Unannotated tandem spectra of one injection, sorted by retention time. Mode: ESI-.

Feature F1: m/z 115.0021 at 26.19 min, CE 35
* 56.0541 : 37
* 59.0126 : 50
* 62.9992 : 40
* 63.9027 : 45
* 68.9942 : 115
* 71.0123 : 1000
* 71.0485 : 128
* 115.0021 : 154

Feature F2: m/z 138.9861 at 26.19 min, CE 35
* 53.0730 : 210
* 73.0279 : 496
* 78.9576 : 918
* 113.9339 : 1000

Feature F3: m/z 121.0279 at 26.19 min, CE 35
* 64.9878 : 85
* 79.9557 : 168
* 93.0330 : 160
* 94.9917 : 189
* 121.0278 : 1000

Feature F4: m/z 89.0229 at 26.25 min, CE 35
* 71.0121 : 52
* 76.9864 : 38
* 89.0229 : 1000

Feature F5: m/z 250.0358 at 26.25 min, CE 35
* 79.9559 : 40
* 166.0529 : 1000

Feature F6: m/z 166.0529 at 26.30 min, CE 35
* 68.9942 : 54
* 79.9558 : 327
* 80.9637 : 30
* 122.9659 : 9
* 166.0529 : 1000

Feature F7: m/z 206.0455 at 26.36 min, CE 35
* 79.9559 : 53
* 166.0528 : 1000
* 166.0741 : 27

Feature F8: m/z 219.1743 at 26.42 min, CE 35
* 219.0963 : 7
* 219.1145 : 12
* 219.1385 : 10
* 219.1744 : 1000
* 219.2200 : 7
* 219.2637 : 13

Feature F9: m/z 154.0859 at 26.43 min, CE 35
* 85.0031 : 100
* 104.9721 : 69
* 110.0598 : 93
* 127.0252 : 127
* 154.0859 : 1000

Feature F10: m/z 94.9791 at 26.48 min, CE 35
* 76.9685 : 1000
* 94.9790 : 729

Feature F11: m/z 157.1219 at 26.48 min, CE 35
* 90.9700 : 47
* 113.0592 : 124
* 124.9241 : 25
* 134.9730 : 24
* 157.1220 : 1000

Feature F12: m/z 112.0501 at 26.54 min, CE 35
* 63.2542 : 34
* 68.9942 : 404
* 82.1731 : 33
* 91.2448 : 38
* 112.0502 : 1000

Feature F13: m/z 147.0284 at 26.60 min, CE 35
* 59.9187 : 556
* 103.9183 : 664
* 116.0553 : 581
* 147.0275 : 1000

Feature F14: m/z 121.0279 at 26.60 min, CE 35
* 59.0609 : 78
* 72.9282 : 83
* 79.9558 : 153
* 82.9064 : 87
* 90.0340 : 91
* 93.0330 : 178
* 94.9918 : 163
* 121.0281 : 1000

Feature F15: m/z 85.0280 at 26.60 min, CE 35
* 84.1115 : 122
* 85.0280 : 1000

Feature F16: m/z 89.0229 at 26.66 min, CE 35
* 65.8437 : 46
* 72.3447 : 43
* 73.0097 : 67
* 79.7283 : 45
* 80.3148 : 47
* 89.0229 : 1000

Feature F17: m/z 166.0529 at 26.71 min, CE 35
* 68.9942 : 55
* 79.9558 : 351
* 80.9636 : 27
* 122.9660 : 11
* 166.0528 : 1000

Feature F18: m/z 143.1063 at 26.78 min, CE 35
* 71.0116 : 72
* 78.9988 : 105
* 99.0439 : 213
* 111.1489 : 89
* 143.1064 : 1000

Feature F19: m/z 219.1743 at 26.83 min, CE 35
* 219.0806 : 8
* 219.1149 : 11
* 219.1744 : 1000
* 219.2563 : 12

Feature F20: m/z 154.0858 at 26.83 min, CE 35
* 72.9788 : 49
* 85.0026 : 68
* 127.0244 : 76
* 154.0860 : 1000

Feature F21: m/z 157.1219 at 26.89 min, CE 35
* 50.0370 : 20
* 54.0762 : 19
* 57.0332 : 24
* 67.0357 : 22
* 90.9697 : 48
* 113.0592 : 114
* 122.9791 : 26
* 141.1186 : 28
* 157.1219 : 1000

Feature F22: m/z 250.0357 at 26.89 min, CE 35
* 79.9558 : 26
* 166.0529 : 1000
* 206.0463 : 24

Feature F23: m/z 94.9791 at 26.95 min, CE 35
* 76.9685 : 1000
* 94.9790 : 817

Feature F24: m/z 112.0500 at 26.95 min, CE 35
* 62.9579 : 30
* 63.9226 : 29
* 68.9942 : 276
* 82.9731 : 38
* 112.0502 : 1000

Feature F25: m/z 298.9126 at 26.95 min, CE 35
* 166.0522 : 56
* 204.2582 : 52
* 214.9135 : 222
* 232.9225 : 58
* 246.0908 : 51
* 280.9021 : 1000
* 298.9129 : 197

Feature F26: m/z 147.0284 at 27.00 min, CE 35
* 68.9942 : 386
* 73.8860 : 354
* 87.0070 : 442
* 106.9416 : 466
* 147.0279 : 1000

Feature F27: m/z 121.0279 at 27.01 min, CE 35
* 69.9535 : 85
* 73.0024 : 72
* 93.0335 : 134
* 94.9916 : 178
* 121.0278 : 1000

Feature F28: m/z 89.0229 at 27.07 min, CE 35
* 71.0124 : 44
* 73.0102 : 38
* 89.0229 : 1000

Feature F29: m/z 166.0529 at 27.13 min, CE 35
* 68.9942 : 47
* 79.9558 : 335
* 80.9636 : 30
* 122.9656 : 12
* 166.0528 : 1000

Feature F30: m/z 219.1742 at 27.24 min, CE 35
* 219.0897 : 13
* 219.1143 : 9
* 219.1308 : 8
* 219.1744 : 1000
* 219.2464 : 6
* 219.2685 : 9

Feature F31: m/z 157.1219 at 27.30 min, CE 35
* 90.9697 : 79
* 113.0591 : 139
* 113.0957 : 42
* 157.1220 : 1000

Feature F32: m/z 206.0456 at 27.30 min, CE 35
* 79.9558 : 65
* 166.0529 : 1000

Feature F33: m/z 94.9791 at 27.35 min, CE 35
* 76.9685 : 1000
* 94.9790 : 857

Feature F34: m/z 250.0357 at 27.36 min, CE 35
* 79.9556 : 21
* 166.0529 : 1000

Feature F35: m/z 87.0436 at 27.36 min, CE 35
* 75.0922 : 43
* 87.0437 : 1000

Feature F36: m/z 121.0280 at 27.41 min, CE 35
* 79.9559 : 155
* 93.0329 : 231
* 94.9040 : 89
* 94.9916 : 229
* 121.0280 : 1000

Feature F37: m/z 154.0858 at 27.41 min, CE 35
* 68.0285 : 66
* 85.0027 : 102
* 86.0060 : 79
* 110.0598 : 107
* 127.0240 : 128
* 145.0454 : 77
* 154.0858 : 1000

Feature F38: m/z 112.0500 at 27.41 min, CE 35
* 52.9588 : 41
* 65.9034 : 36
* 68.9942 : 438
* 112.0502 : 1000

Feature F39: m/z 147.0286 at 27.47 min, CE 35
* 61.9868 : 634
* 103.9181 : 388
* 141.1634 : 425
* 147.0281 : 1000

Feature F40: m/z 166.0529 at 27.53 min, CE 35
* 68.9942 : 48
* 79.9558 : 343
* 80.9636 : 33
* 122.9659 : 17
* 166.0529 : 1000

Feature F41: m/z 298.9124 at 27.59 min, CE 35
* 166.0524 : 80
* 192.9368 : 43
* 214.9132 : 260
* 232.9237 : 136
* 253.0185 : 48
* 259.1034 : 79
* 280.9026 : 1000
* 298.9127 : 193

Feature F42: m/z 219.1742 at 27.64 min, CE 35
* 219.0859 : 11
* 219.1174 : 5
* 219.1743 : 1000
* 219.2104 : 10
* 219.2514 : 7

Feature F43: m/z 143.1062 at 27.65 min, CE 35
* 78.9984 : 101
* 99.0435 : 258
* 99.0799 : 92
* 99.9243 : 100
* 130.1122 : 75
* 143.1061 : 1000

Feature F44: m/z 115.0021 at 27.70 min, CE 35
* 59.0123 : 67
* 68.9942 : 136
* 71.0124 : 1000
* 71.0488 : 117
* 115.0021 : 88

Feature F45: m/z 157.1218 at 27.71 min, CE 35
* 56.9393 : 24
* 90.9697 : 68
* 110.1059 : 28
* 113.0592 : 82
* 129.0544 : 29
* 157.1219 : 1000

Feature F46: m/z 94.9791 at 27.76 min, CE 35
* 76.9685 : 1000
* 94.9790 : 846

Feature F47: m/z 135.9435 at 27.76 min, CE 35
* 77.0281 : 23
* 94.9793 : 39
* 109.9405 : 1000
* 135.9436 : 639

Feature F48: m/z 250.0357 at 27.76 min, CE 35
* 79.9558 : 31
* 166.0529 : 1000

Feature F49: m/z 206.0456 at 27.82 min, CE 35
* 79.9557 : 63
* 166.0529 : 1000

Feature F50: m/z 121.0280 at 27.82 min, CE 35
* 93.0331 : 138
* 94.9915 : 122
* 98.8966 : 88
* 121.0281 : 1000

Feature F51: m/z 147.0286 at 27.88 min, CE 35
* 50.9617 : 309
* 51.0755 : 294
* 61.9869 : 378
* 82.0909 : 337
* 85.0277 : 353
* 106.9422 : 706
* 142.0957 : 379
* 147.0280 : 1000

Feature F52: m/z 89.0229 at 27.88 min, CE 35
* 62.7462 : 39
* 73.0100 : 99
* 89.0229 : 1000

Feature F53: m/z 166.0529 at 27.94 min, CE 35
* 68.9942 : 52
* 79.9558 : 338
* 80.9636 : 31
* 122.9662 : 15
* 166.0529 : 1000

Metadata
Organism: Mus musculus
Mass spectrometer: Thermo Q Exactive Orbitrap
This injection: time: embryonic day 12; material: fetal brain; genotype: wild type dam; health: normal pregnancy (euglycemic); treatment: 13C-glucose infusion of dam for 3 hours; chromatography: HILIC; SeQuant ZIC-HILIC (150 x 2.1mm,5um)
Dataset: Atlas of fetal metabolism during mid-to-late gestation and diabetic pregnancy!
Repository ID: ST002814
